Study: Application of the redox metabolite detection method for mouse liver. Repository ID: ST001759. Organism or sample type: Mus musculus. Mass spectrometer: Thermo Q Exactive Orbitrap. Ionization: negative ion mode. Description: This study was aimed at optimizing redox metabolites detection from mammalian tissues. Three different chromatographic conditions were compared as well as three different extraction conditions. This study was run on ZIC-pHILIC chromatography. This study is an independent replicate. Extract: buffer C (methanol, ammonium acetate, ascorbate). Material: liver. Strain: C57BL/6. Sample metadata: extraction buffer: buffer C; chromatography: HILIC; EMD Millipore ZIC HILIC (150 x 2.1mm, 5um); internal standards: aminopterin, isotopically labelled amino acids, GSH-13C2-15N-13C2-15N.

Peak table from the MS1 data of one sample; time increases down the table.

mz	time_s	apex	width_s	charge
358.170	120	2.6e4	7	-
239.060	121	1.9e5	22	-
496.274	121	1.9e5	12	1
371.244	121	1.1e5	9	1
375.276	121	1.1e5	10	1
269.176	121	8.2e4	9	-
499.308	121	7.6e4	10	1
359.244	121	7.4e4	8	1
343.250	121	6.5e4	6	-
357.265	121	6.1e4	9	-
372.212	121	5.1e4	7	-
197.155	121	4.3e4	10	-
331.192	121	3.2e4	13	-
155.071	121	3.2e4	10	-
823.584	121	3.0e4	16	-
267.160	121	3.0e4	12	-
758.574	121	3.0e4	10	-
254.176	121	2.6e4	6	-
269.139	121	2.6e4	12	-
213.015	121	2.5e4	6	-
674.489	121	2.5e4	27	-
303.010	121	2.4e4	6	-
506.325	121	2.4e4	9	-
498.261	121	2.2e4	5	-
416.223	121	2.1e4	4	-
419.257	121	2.1e4	33	-
231.139	122	5.3e4	7	-
572.293	122	4.0e4	11	-
313.239	122	3.0e4	10	-
240.161	122	1.1e5	8	-
387.240	122	4.6e4	13	-
253.145	122	4.1e4	9	-
481.236	122	3.6e4	10	-
389.255	122	3.2e4	13	-
369.229	122	3.0e4	16	-
238.145	122	2.9e4	7	-
355.250	122	2.9e4	12	-
485.327	122	2.3e4	15	-
450.207	122	2.2e4	6	-
169.992	122	2.2e4	10	-
